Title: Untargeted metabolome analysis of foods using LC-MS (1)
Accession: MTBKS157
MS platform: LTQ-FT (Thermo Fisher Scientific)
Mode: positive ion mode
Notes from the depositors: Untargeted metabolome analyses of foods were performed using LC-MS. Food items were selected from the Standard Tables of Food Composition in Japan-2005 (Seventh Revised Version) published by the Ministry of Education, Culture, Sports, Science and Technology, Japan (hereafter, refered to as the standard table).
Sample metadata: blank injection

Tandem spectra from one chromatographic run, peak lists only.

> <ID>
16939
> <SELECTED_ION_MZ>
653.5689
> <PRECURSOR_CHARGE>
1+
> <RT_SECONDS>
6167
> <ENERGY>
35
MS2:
201.0609,11.7 215.1910,13.5 219.0984,11.5 249.0891,6.3 265.2328,15.4 333.2642,9.5
345.0284,4.9 355.3904,9.6 383.3788,68.4 387.3495,7.3 389.3428,10.1 401.2195,11.6
406.9696,8.5 417.6612,6.7 420.9670,5.4 425.5173,8.5 443.5250,5.1 467.3277,6.7
471.1982,11.7 523.5330,7.2 557.8215,6.8 591.9125,5.3 593.6119,5.9 599.4708,10.6
604.3925,12.3 622.2850,8.9 635.4595,100.0 636.2911,6.4

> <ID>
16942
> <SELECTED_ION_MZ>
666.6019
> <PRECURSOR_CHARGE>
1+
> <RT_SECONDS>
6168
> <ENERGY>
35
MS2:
251.1620,3.4 311.2399,5.5 320.7532,3.6 323.3520,2.8 357.3833,3.0 389.3684,2.8
403.4235,3.6 409.4539,3.1 411.2241,3.3 421.8481,2.6 449.3488,2.4 452.0753,7.7
535.5006,4.8 552.4137,2.4 559.6302,7.4 571.5378,4.8 587.4453,2.6 592.5846,2.7
598.5599,3.4 599.6818,5.9 617.0533,19.5 620.1671,2.9 621.5767,5.3 631.5302,4.3
634.8598,4.6 647.7285,100.0 648.8436,55.3 649.8257,3.4

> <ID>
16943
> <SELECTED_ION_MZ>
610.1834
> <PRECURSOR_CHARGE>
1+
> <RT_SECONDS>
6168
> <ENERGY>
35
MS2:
221.1727,2.9 267.0496,13.2 281.0995,7.1 355.0480,100.0 371.0057,4.1 415.0367,2.9
489.0762,2.1 577.0768,3.3 591.5889,6.7

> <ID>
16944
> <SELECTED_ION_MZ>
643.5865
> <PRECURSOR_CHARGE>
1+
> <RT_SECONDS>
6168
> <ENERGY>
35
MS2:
218.1780,24.3 341.2380,9.4 349.8475,46.8 356.2562,19.6 366.0605,18.7 373.4065,10.4
384.3069,12.3 389.1292,17.3 391.2434,20.0 392.9092,16.1 416.8173,52.1 456.4612,51.0
461.4073,17.1 507.1690,7.5 523.4965,23.9 529.3784,41.3 545.6699,46.2 565.1232,13.2
573.0464,25.3 575.3760,36.3 580.8775,11.3 583.8275,13.3 594.2863,100.0 597.4258,8.5
625.3149,61.9 626.5483,66.4 627.4307,91.1

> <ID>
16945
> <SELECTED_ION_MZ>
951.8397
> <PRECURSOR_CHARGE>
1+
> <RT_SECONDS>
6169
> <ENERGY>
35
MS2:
285.7825,2.1 431.2014,5.3 684.4687,4.1 702.3290,3.1 876.8563,3.0 893.9965,5.3
934.3891,3.4 935.7473,23.5 936.8635,100.0 937.4662,2.5

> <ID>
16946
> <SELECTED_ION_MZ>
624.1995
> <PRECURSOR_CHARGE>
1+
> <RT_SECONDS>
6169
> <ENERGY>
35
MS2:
342.0764,2.7 355.1236,14.5 355.9462,3.9 371.3568,3.7 373.3289,100.0 390.9860,24.9
413.7924,2.4 414.4861,4.8 501.5995,2.5 543.3809,2.1 560.9696,2.2 575.4130,4.2
588.7042,2.8 593.7540,5.7 606.6105,9.7 607.4899,5.4

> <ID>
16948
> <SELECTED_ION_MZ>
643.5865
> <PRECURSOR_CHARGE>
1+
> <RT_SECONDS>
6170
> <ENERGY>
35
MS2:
276.3044,10.5 353.3601,8.5 356.2719,21.9 362.8904,9.7 365.2731,11.0 372.0323,45.5
374.4512,8.7 397.4327,14.5 409.7424,10.3 414.9947,9.7 434.3351,15.2 448.2055,12.1
459.7227,16.3 461.2119,10.1 471.3648,16.3 473.4464,13.3 505.3461,22.3 511.1143,26.1
518.0099,14.1 537.3870,16.3 569.4717,13.4 573.0051,11.0 594.4271,35.6 607.7205,52.1
612.3552,41.4 619.3047,23.2 625.5118,100.0 626.5992,46.0

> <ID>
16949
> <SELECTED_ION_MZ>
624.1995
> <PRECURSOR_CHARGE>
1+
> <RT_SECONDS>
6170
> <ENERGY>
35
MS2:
282.3085,11.3 355.0240,25.2 356.3102,29.5 357.2014,10.7 359.1595,14.7 373.2531,100.0
374.2972,96.2 390.9676,34.9 392.1509,28.6 401.2040,15.0 414.2397,17.2 440.9161,10.4
455.4082,10.5 541.9189,10.9 545.7115,12.5 551.5363,20.5 552.6624,14.3 555.0893,10.9
558.1069,8.0 567.2491,9.3 576.3084,7.9 577.4467,12.0 589.2520,18.0 590.6968,12.5
594.5052,31.7 595.4161,10.5 607.4346,49.6 608.5176,19.2

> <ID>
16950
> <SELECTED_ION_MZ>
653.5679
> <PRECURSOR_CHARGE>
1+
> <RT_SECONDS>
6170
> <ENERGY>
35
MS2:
222.9441,7.4 233.0108,7.0 285.2041,8.7 305.3454,13.7 350.7766,10.3 365.0144,6.4
381.3663,6.2 383.2322,15.2 384.3898,25.6 387.2286,4.4 389.3382,14.0 406.7156,9.5
420.2421,4.7 422.1683,5.6 468.5412,4.8 538.7271,5.7 542.3082,27.3 553.3389,8.0
577.2281,5.8 579.1678,7.2 599.1652,5.6 600.6478,18.3 605.4315,13.3 614.7145,7.0
618.7700,7.2 626.9240,11.8 636.6177,100.0 638.5024,4.8

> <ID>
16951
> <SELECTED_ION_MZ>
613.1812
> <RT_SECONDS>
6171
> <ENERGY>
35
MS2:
180.1305,2.9 221.0077,2.3 267.1362,16.4 268.0275,6.5 269.0517,9.5 281.2090,15.5
282.0228,4.6 298.8808,2.3 299.7842,4.0 323.1823,3.0 355.0475,46.6 356.1549,46.9
357.1492,100.0 358.1064,41.1 371.1693,3.2 372.9384,7.7 418.3054,2.1 433.3456,2.6
517.9778,2.5 528.5922,4.6 538.0956,3.6 540.1212,2.9 542.2465,2.3 579.9515,10.2
581.4359,9.5 582.3246,2.2 584.8516,2.2 594.8009,13.2

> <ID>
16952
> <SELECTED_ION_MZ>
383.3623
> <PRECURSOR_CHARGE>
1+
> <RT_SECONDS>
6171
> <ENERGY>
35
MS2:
173.0304,7.1 199.0480,7.7 206.9705,2.3 224.0806,2.9 255.3072,4.0 275.0226,3.8
281.2190,3.3 299.3568,7.4 312.9751,3.7 315.9640,4.9 321.3704,8.2 327.3529,6.5
328.1837,11.9 333.3593,6.5 336.1099,6.8 338.0631,2.3 339.2871,2.9 341.9432,31.3
352.2185,21.8 365.3162,100.0 366.2822,32.4

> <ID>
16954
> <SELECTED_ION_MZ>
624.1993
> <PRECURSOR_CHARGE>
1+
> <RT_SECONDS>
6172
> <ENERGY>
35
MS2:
249.1734,4.0 251.2295,4.3 267.1549,5.1 281.8363,3.3 284.9312,4.2 342.4034,3.6
355.0754,10.6 357.0615,6.3 373.1893,100.0 374.2302,79.1 389.0399,9.1 390.9269,23.9
392.0104,16.7 401.2828,4.4 415.1949,6.9 417.2769,3.8 441.0613,4.0 479.6512,3.3
566.8572,5.8 579.3369,3.6 581.8102,5.4 584.7951,5.7 589.8535,7.4 593.6281,3.8
595.4273,5.6 607.3769,24.2 608.0810,8.3 608.8309,8.2

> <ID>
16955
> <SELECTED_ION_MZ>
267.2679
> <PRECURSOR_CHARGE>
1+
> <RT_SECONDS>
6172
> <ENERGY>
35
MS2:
81.0303,3.7 82.9782,4.3 95.0093,15.5 96.9569,11.1 109.1241,6.9 110.8867,5.5
123.0732,8.9 136.9752,10.6 151.0578,8.6 164.9970,10.5 167.0581,2.5 178.8746,6.8
185.0653,7.3 193.0608,7.0 208.9491,2.4 211.1798,4.6 249.1965,100.0

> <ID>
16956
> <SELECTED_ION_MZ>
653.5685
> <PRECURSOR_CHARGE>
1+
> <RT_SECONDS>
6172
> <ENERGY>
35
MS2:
194.8719,8.4 201.0034,21.2 215.0661,13.9 274.9590,7.7 319.2462,12.9 342.0388,20.7
345.0536,11.1 351.2018,12.7 355.3177,20.4 369.1404,16.6 370.3568,11.2 383.3522,75.8
384.3505,77.1 389.4197,35.4 401.1386,16.0 402.3422,8.6 411.8835,7.8 425.3328,8.8
435.3879,9.0 444.5036,9.3 569.5679,14.2 587.6523,9.6 605.5605,9.9 618.3990,9.2
622.9764,17.2 635.9210,24.6 636.6595,100.0 637.5834,10.8

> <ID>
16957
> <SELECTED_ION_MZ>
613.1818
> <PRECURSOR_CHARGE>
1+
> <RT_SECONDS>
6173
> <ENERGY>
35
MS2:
221.1458,5.9 222.0564,3.6 267.2018,9.3 268.1451,7.5 269.0620,12.6 270.1776,2.8
280.9502,3.7 282.1350,6.9 283.1566,3.4 287.0122,2.9 299.1494,2.4 355.0703,59.7
356.2164,52.1 357.0834,100.0 358.0416,27.9 371.3373,6.3 372.1490,2.6 373.0381,8.6
374.0959,2.3 491.0925,4.2 563.1639,6.5 564.0950,4.3 566.4141,2.2 579.0180,8.0
580.0541,2.4 581.0920,5.1 594.6067,9.9 595.4611,5.6

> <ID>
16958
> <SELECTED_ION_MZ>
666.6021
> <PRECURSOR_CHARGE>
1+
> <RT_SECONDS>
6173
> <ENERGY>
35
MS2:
209.0171,12.4 279.2234,11.8 333.3268,11.7 358.1717,14.3 375.2917,15.9 389.0773,31.9
407.2299,11.4 415.1470,15.8 417.2538,21.2 455.4872,28.7 462.3506,11.1 562.1041,13.0
580.4931,13.0 582.9296,12.8 594.4472,17.0 597.3351,18.7 601.1625,35.0 601.7678,22.2
605.5790,15.3 619.2639,79.9 621.9636,31.6 622.6052,29.0 623.6882,28.7 632.4741,19.7
637.2184,49.7 649.7419,48.6 650.4970,100.0 651.5361,52.3

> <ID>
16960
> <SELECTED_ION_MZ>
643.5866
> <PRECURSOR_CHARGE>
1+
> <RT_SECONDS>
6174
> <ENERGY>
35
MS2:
243.0799,30.8 281.3227,12.5 301.3247,22.4 307.1438,16.9 321.0565,17.8 325.3187,19.7
338.9005,18.0 365.3890,17.6 372.9002,49.2 377.4465,13.6 392.7788,36.3 416.4948,21.1
455.2791,12.1 476.4058,29.5 479.4057,30.2 513.3956,12.3 532.5675,24.3 577.3661,95.3
582.0751,24.0 582.7906,29.5 594.5550,41.7 595.5090,34.5 598.5058,62.3 602.4966,20.7
609.4212,12.8 612.1147,20.0 626.4802,100.0 627.4162,26.5

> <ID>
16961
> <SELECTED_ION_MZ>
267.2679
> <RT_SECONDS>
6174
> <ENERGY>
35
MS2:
82.9408,8.4 94.9826,3.5 96.9093,12.6 108.9376,9.2 111.0253,7.3 123.0279,8.7
124.8280,2.7 137.0002,3.4 139.0497,3.2 150.9514,8.2 152.9231,6.3 165.1001,11.5
167.1251,3.5 170.9656,3.2 179.1786,4.1 184.9595,6.8 249.1665,100.0 250.1021,2.1
251.0043,3.0

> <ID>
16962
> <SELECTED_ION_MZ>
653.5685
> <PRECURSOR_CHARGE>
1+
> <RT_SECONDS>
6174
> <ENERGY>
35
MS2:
187.1324,14.3 201.1725,13.5 212.9812,18.9 271.1300,14.7 299.0204,17.1 324.3865,31.0
333.3095,17.4 341.3773,43.0 342.6508,27.1 355.2772,18.2 383.3996,100.0 384.2704,21.6
390.3445,31.9 401.0122,63.8 402.0961,85.7 471.3533,75.9 471.9587,26.2 500.5958,39.5
527.5071,16.1 579.4183,46.7 587.9287,14.3 599.7211,27.6 605.4678,36.6 619.5002,13.7
626.9670,17.9 635.5078,33.7 636.4558,93.6 638.0891,36.0

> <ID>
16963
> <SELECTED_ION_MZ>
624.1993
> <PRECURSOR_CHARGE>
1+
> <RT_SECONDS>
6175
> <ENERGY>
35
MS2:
267.1242,13.0 355.1192,7.5 357.0563,15.0 372.0513,5.1 373.2522,100.0 374.4208,49.0
383.4543,12.3 389.3764,4.0 391.7528,7.4 414.1597,7.8 428.9018,4.0 449.2623,5.7
476.7775,3.6 531.4140,3.7 532.3989,9.9 549.8146,4.4 551.5318,13.6 552.6909,3.6
559.0400,11.1 564.1586,9.3 568.4120,8.1 577.2381,49.0 591.3511,8.1 593.7213,6.8
594.3600,11.5 607.2715,8.7 608.4449,13.1 609.3948,4.4

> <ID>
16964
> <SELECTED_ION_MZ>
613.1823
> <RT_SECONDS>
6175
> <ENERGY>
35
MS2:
249.9893,3.6 251.0671,2.0 267.0567,8.5 268.1448,2.3 268.9608,4.4 280.8210,4.5
282.3116,5.6 355.1154,47.4 356.1550,49.0 357.0820,100.0 358.0894,24.1 370.9687,4.7
373.1349,5.3 415.1557,2.7 417.9681,3.2 448.9153,2.1 450.9022,2.0 459.3261,2.3
460.9318,2.5 526.2949,4.9 528.7426,4.4 536.2122,3.4 545.2650,2.2 563.2978,3.9
578.9147,3.2 594.4597,5.9 595.5325,12.4

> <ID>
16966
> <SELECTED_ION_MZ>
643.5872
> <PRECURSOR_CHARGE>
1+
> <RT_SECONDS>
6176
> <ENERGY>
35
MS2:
284.1708,16.4 339.3586,17.7 372.9331,16.8 377.3826,26.4 397.3266,17.7 409.4128,27.3
412.0963,13.3 426.6849,14.2 447.1373,23.8 459.4181,17.2 503.3487,16.6 535.5562,18.3
563.7581,24.1 574.5517,16.5 577.3375,72.4 579.9931,16.0 582.3096,25.2 586.3773,19.5
591.1052,23.6 595.3537,100.0 598.2282,26.5 606.3192,20.9 609.5814,26.1 610.4566,31.3
613.1094,51.9 626.3686,43.2 627.3199,95.1 628.5201,54.1

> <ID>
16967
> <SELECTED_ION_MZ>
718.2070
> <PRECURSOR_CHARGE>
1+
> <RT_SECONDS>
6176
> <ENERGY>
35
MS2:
251.0697,6.1 267.1795,40.6 281.1583,17.1 285.0217,18.7 297.0389,11.8 341.0143,14.0
349.2029,9.9 355.0991,65.0 358.9533,8.5 371.0084,100.0 429.1590,87.9 431.1795,7.7
445.0441,28.7 467.3029,10.3 520.9352,11.6 544.8942,9.3 578.9840,6.1 590.5847,7.1
603.6782,6.6 617.7018,6.9 619.5461,7.7 640.7021,16.3 650.5010,6.5 668.4476,6.2
699.5164,47.1 700.4886,56.4 701.5855,68.0 702.7525,7.8

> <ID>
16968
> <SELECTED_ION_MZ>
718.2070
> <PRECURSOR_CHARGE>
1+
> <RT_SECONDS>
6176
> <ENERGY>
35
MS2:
298.0516,11.3 300.1840,17.9 341.2776,19.8 355.1239,51.8 371.7195,100.0 385.7425,15.3
416.9749,12.1 429.0872,22.9 430.0679,64.8 431.1305,44.4 446.2626,30.5 467.1360,11.3
473.1288,10.7 479.4916,9.4 491.5283,22.4 519.2193,21.4 528.7761,11.4 541.5428,16.6
618.9315,12.0 649.2692,12.3 651.5782,10.9 652.4732,24.9 654.2093,11.3 655.8010,12.1
668.3943,31.2 673.3837,9.1 687.5372,18.7 702.4777,23.2

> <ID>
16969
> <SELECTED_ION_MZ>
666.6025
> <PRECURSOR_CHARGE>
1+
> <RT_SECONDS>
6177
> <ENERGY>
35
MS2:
209.2093,12.3 327.2661,30.1 331.3973,10.3 370.0645,31.8 389.1323,13.0 408.0988,10.0
415.1393,25.9 416.0797,13.7 425.4667,20.2 434.0367,15.8 461.1061,20.6 466.2740,12.8
479.3077,26.0 489.2083,11.5 496.0916,11.1 524.7899,15.2 549.6724,11.3 563.0660,27.2
573.4728,33.1 601.3739,59.6 612.2087,11.6 619.4531,34.9 624.9982,20.6 632.2660,19.8
633.5189,13.0 637.2787,100.0 650.0712,32.3 650.7688,90.9

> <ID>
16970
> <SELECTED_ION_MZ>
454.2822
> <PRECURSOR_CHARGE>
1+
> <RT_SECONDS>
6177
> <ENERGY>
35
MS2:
133.0349,6.0 160.9059,13.8 177.0838,7.2 193.2129,6.1 233.2798,10.3 247.3114,10.1
261.1542,24.1 266.1232,6.6 277.2671,20.3 285.2871,11.1 286.0530,9.4 291.1597,12.3
350.2452,8.7 354.8859,7.3 362.3093,11.5 363.7750,26.2 370.1569,8.3 380.3589,10.2
386.8470,14.6 401.2215,12.7 404.9170,27.3 408.2597,9.2 409.2950,14.9 418.3921,10.4
421.7393,9.6 423.0782,100.0 435.3687,18.5 436.2548,64.0

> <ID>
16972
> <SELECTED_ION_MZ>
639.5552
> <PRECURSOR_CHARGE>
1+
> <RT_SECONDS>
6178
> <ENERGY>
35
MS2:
204.7944,9.8 217.0830,6.6 247.1216,2.1 249.2275,2.6 261.1617,11.0 276.1128,3.5
318.2234,4.2 327.3001,15.3 336.2564,4.9 353.1451,2.1 369.1404,30.1 371.3176,27.9
373.3464,3.3 389.2833,75.9 390.1688,5.4 406.7796,7.0 455.6833,4.4 487.1739,2.2
526.2422,4.1 569.3809,4.2 572.4709,3.4 603.2271,2.9 608.6458,3.3 611.6608,8.4
621.4005,100.0 622.1763,3.7 622.9716,9.5

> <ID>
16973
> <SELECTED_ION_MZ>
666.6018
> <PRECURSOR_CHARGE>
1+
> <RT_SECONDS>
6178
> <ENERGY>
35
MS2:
352.7068,7.6 354.8715,17.0 359.2146,8.0 403.1608,8.6 413.3887,8.6 415.4061,14.2
417.4185,21.8 429.0969,15.9 463.7803,24.3 467.3573,6.9 469.5064,16.6 473.0882,19.2
495.2708,8.1 515.8846,18.6 549.3199,16.9 557.7236,12.1 565.3193,17.3 582.3832,22.3
583.4230,8.2 587.1633,27.6 607.3088,19.0 608.4286,13.6 621.4039,10.2 635.2357,19.2
636.5337,11.0 649.1580,87.5 649.8001,100.0 651.5146,10.6

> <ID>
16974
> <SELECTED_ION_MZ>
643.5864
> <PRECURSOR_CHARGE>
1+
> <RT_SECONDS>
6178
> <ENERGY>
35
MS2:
195.2101,16.4 253.1453,21.7 287.0428,17.0 327.0920,39.3 357.2434,15.4 371.0934,13.7
373.2866,7.2 390.7256,20.5 397.1894,13.1 425.9830,7.9 445.8416,15.9 472.3446,13.8
484.7312,40.4 488.8563,17.3 505.1099,29.8 515.9105,11.3 547.3449,14.4 577.6271,31.0
581.5271,9.6 584.3764,8.0 595.0278,21.8 598.2444,24.8 610.4178,17.7 613.6208,69.2
615.1749,30.3 626.3405,100.0 627.3942,24.5 628.4202,11.9

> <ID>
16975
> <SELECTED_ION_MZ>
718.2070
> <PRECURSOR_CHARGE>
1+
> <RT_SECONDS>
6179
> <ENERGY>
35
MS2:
251.0618,7.6 267.2078,18.2 281.1781,21.3 285.0645,7.3 296.8588,12.3 339.2036,8.8
341.0363,20.7 355.1509,100.0 358.4141,8.8 371.0342,100.0 415.2366,6.8 428.9659,68.7
445.0659,34.6 446.3898,8.7 447.0344,9.8 520.1849,10.9 568.1898,10.8 576.7839,11.2
650.6124,13.7 654.1017,9.2 668.1802,32.4 670.0528,5.8 671.2070,7.7 686.2872,10.7
699.9737,47.1 700.6497,7.7 701.5612,53.5 702.5449,16.4

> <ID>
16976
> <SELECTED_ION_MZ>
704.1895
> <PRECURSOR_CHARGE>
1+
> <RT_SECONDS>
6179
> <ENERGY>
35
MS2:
198.0134,16.7 213.0421,28.2 232.8032,20.0 253.2758,22.7 281.1860,15.9 289.1807,15.1
355.2561,51.0 371.1658,49.1 383.3717,14.9 421.4621,35.8 433.2724,32.2 464.9931,14.8
490.1372,21.5 504.1879,18.4 517.2380,20.3 541.2604,33.1 553.5071,25.1 567.0981,17.7
615.8649,18.3 622.4255,44.4 637.4343,15.5 644.7879,16.9 653.3489,29.1 654.5457,100.0
655.3552,31.0 658.6210,19.3 668.4255,17.3 685.6193,69.7

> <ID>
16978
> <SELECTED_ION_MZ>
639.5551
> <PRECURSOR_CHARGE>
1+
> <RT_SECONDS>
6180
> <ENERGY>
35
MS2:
190.9630,3.0 200.7982,5.4 215.1428,7.0 249.2251,3.0 263.2118,3.8 311.3056,7.3
359.0914,5.6 369.3307,30.2 371.2467,32.7 373.3056,3.1 387.1553,7.9 389.2977,100.0
406.8546,35.9 430.0451,6.7 448.3106,3.7 464.3506,2.6 476.7317,3.8 522.2339,2.8
544.3942,2.6 553.3869,5.1 562.0307,2.6 590.2902,3.9 594.3480,5.2 603.7424,8.5
608.4857,6.5 611.4549,8.0 621.4054,86.9 622.4579,11.5

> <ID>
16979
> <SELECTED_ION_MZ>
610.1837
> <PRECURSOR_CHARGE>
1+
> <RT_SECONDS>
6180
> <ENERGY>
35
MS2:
252.0610,2.4 267.1250,9.7 268.0025,4.6 280.8953,4.1 355.0801,100.0 356.1264,27.7
594.2164,2.7

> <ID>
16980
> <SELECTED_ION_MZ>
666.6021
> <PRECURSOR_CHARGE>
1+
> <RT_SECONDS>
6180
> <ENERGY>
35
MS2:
300.1780,12.8 310.9265,6.2 341.2202,22.3 399.3611,53.5 400.0664,21.2 417.2471,11.5
427.1533,8.1 593.2547,48.9 597.1100,31.2 600.4799,13.0 609.9199,36.6 621.3098,45.7
622.5865,25.0 631.7850,20.5 637.1513,54.8 648.2345,100.0 649.6273,69.1

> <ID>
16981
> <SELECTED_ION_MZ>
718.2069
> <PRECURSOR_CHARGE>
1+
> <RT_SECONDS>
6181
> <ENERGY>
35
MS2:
223.1283,7.3 252.9748,6.1 267.1485,20.6 281.1494,20.4 284.9468,5.1 297.0629,30.2
298.9180,6.2 341.1967,10.3 355.0649,100.0 371.0275,88.8 379.7402,6.1 429.0125,97.0
444.7357,13.7 465.3658,13.2 466.8141,5.8 518.4988,5.4 554.6474,11.6 574.2545,5.9
629.5412,6.4 631.3055,8.7 668.4898,13.9 681.1836,6.8 683.7115,6.4 686.5789,6.2
699.5595,16.7 700.3560,14.3 701.6379,60.7 702.6013,18.4

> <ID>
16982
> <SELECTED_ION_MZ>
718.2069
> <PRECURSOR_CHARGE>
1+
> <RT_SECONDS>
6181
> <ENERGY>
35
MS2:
207.0134,7.7 220.9466,11.6 266.8983,13.3 280.9734,10.1 298.9664,18.1 341.0512,18.8
342.0067,15.8 355.0372,72.9 356.1089,44.0 370.9673,92.8 372.0867,51.3 429.1144,100.0
430.1432,22.8 431.0082,7.7 445.0884,40.9 446.1823,22.7 447.1833,12.7 447.9147,14.8
621.4510,11.2 631.7131,8.5 659.7489,10.6 668.8876,19.6 669.6059,16.6 686.7836,8.2
700.6275,15.7 701.7052,9.4 702.5844,34.0 703.4712,12.1

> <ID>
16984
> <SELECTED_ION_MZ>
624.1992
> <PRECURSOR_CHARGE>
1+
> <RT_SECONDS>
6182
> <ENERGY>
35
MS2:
181.7862,10.5 207.1669,6.5 271.1033,10.7 279.1276,11.4 281.2293,12.3 304.9273,20.5
323.1350,9.4 342.2653,12.0 354.9607,100.0 413.9623,5.5 437.2011,28.8 468.0855,5.9
470.1532,7.2 473.2425,10.0 491.4352,10.1 493.3979,14.4 522.1561,11.3 529.6317,8.2
553.4984,20.1 565.8749,5.2 575.4587,27.7 581.1368,5.4 586.1705,6.6 588.4705,7.3
592.2766,15.5 605.5526,94.6 606.8210,31.2 608.4842,8.0

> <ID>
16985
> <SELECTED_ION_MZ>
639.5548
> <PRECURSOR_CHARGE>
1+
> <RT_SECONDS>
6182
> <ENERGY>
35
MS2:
202.8294,3.5 205.0802,11.5 311.2826,6.1 327.2621,5.6 357.0551,3.8 369.2764,25.3
371.3311,32.9 373.3728,10.0 375.3386,5.9 387.2935,11.5 389.3283,67.8 405.0255,4.7
406.3771,20.8 407.1149,38.8 411.9184,4.7 413.9817,4.9 415.1984,5.1 481.5493,5.3
505.5152,5.2 562.6326,4.2 569.0156,7.1 590.0853,4.7 593.0310,5.1 603.0445,8.1
607.4388,4.9 608.6450,3.8 620.9016,16.3 621.5710,100.0

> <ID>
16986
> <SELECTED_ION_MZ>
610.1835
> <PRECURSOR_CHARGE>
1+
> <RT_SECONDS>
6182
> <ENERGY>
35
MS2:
221.0251,3.4 266.9951,13.7 268.0417,3.3 281.0477,8.6 355.1111,100.0 356.1877,29.7
370.9754,5.3 415.0892,2.1 576.8841,3.4 592.6294,3.1

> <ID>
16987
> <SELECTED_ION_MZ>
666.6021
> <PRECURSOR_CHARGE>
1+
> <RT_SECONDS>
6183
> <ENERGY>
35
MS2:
208.9346,8.4 241.2983,8.0 290.8560,8.6 301.2302,5.8 311.3081,5.6 336.1197,9.6
363.0563,6.4 369.0972,16.5 371.4003,4.9 389.2222,7.8 417.3181,5.0 457.3564,4.9
543.3591,5.0 573.5800,9.0 576.5347,7.5 577.4406,8.4 584.4996,4.5 593.4772,7.6
597.3347,4.4 618.3196,5.6 620.5220,8.0 621.6265,16.5 624.6940,9.7 625.6301,6.0
631.6312,10.5 636.6414,19.8 648.5724,15.9 649.3821,100.0

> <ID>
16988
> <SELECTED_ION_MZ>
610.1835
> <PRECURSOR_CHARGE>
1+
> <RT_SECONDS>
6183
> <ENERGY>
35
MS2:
220.9886,5.8 267.1271,13.9 268.0136,6.8 268.9562,4.5 281.1162,5.5 282.1944,5.4
283.0294,2.2 355.0781,97.7 356.0518,100.0 357.1575,63.1 371.0874,7.8 372.0580,5.8
373.0283,4.5 415.1484,3.8 489.9781,2.8 491.0820,3.1 562.7302,2.9 578.0517,6.2
593.3688,7.9 594.2155,4.3 595.0555,2.6

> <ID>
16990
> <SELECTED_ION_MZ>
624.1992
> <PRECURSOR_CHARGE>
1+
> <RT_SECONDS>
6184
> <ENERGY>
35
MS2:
222.9932,11.0 235.2163,28.0 347.1265,45.3 355.0891,100.0 378.1693,8.0 395.0922,73.6
491.2166,6.1 492.5082,8.6 497.2784,6.7 504.7494,18.3 511.2527,12.9 517.4381,30.5
553.2953,31.7 557.6786,17.9 561.1575,24.3 575.3275,51.2 577.5687,12.7 579.2833,14.3
592.1467,42.9 593.4576,54.3 605.5678,20.0 606.1816,10.4

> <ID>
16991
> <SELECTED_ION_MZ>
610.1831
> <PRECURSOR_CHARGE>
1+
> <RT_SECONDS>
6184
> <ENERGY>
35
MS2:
221.0945,3.5 267.0367,15.6 268.0884,2.7 281.0706,8.0 284.9815,2.2 355.0662,100.0
356.1607,30.4 371.0544,5.9 415.0240,3.3 576.9733,3.6 592.6524,3.2

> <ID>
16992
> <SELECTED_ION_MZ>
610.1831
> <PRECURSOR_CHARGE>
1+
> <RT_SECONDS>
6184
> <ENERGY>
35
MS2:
221.0529,2.7 222.0735,3.0 267.0590,16.2 268.0880,9.0 268.9712,7.2 281.1696,6.9
282.0234,2.6 355.0388,69.4 356.0525,100.0 357.1552,50.3 370.9128,3.5 372.0729,7.7
373.0806,2.8 415.0990,2.0 417.1946,3.6 577.8553,5.0 578.9554,5.7 593.7518,6.9
595.0715,2.2

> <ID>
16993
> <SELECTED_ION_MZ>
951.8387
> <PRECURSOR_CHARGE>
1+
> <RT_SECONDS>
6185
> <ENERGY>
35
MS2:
375.7988,8.0 433.3419,25.4 471.9681,6.6 474.4686,5.9 701.5508,50.6 832.6188,39.4
882.0519,6.8 902.8929,6.2 935.9208,100.0

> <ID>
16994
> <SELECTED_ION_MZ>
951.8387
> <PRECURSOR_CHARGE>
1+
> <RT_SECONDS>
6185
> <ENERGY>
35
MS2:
342.3823,12.5 426.1812,3.4 431.0410,16.8 449.3330,5.3 459.1334,2.4 477.1517,3.0
508.3953,4.7 518.0343,4.4 576.8006,3.7 682.0264,4.4 699.4894,4.6 702.5034,6.7
745.9138,4.9 832.1955,17.4 866.7855,6.7 893.8523,8.5 907.7646,4.7 910.6144,9.6
935.7954,25.4 937.7858,100.0 938.4275,3.3

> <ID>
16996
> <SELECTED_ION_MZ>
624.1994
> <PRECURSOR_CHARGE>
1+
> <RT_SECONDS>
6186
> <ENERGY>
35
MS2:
267.1580,18.8 281.0561,16.6 305.9282,27.4 355.2815,100.0 371.1317,45.7 383.2520,18.6
385.3830,18.6 488.9956,30.2 491.5753,44.8 517.3580,41.7 521.5210,21.8 546.2870,18.3
547.4468,43.8 549.1832,53.3 554.4242,17.0 555.7598,43.4 556.5289,17.8 557.3275,16.4
561.5791,21.4 569.6044,22.4 574.4363,20.2 575.1854,76.4 578.2584,22.0 587.5961,18.1
592.4025,29.8 593.5022,31.8 605.4002,95.1 606.4388,69.8

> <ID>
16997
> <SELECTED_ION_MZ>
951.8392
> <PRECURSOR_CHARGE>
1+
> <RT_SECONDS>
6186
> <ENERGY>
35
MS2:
431.3013,6.6 449.4562,2.4 535.6660,2.2 701.4520,5.7 935.9089,100.0

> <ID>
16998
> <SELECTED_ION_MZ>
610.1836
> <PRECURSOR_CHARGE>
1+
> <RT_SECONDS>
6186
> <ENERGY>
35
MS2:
220.8683,2.8 222.1013,9.7 223.1693,5.2 248.9541,2.2 266.9564,19.2 267.9878,13.5
268.9773,11.3 281.2700,8.4 282.2452,5.6 283.0809,3.2 284.8001,5.5 285.7788,3.2
355.0985,100.0 356.0800,82.3 357.0908,77.7 371.4184,6.3 372.0223,6.0 415.7895,6.0
421.4977,2.1 532.4749,2.3 577.8980,9.1 578.8770,9.3 593.5585,3.2 594.8109,5.3

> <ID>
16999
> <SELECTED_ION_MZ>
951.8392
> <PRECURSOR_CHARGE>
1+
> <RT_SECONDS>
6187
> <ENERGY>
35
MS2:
353.3283,3.6 432.3214,2.7 441.2798,2.8 446.7974,2.3 450.3916,4.7 559.1500,3.3
577.3832,3.6 614.5516,4.0 646.3774,2.8 678.0126,4.1 698.5452,6.1 702.5694,2.6
703.6069,13.1 725.5505,4.2 777.7084,6.5 805.3675,2.3 832.5016,5.2 833.1965,3.7
842.1298,3.5 869.5051,4.1 894.8328,8.3 895.7082,3.7 900.9594,3.5 903.8441,3.8
904.5795,4.1 931.7340,3.8 936.7646,41.7 937.8243,100.0

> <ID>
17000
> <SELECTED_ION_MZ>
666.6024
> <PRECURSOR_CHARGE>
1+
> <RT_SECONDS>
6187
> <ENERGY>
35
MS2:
193.1839,5.8 253.1317,10.2 280.7594,11.5 372.3239,6.9 401.8157,2.5 424.4167,5.2
454.1624,11.5 565.3132,13.2 574.6521,14.2 600.6903,7.9 601.7507,10.8 603.7355,11.2
619.3702,13.1 624.6539,9.3 632.6914,8.8 637.4259,46.2 639.5178,9.7 650.5258,100.0
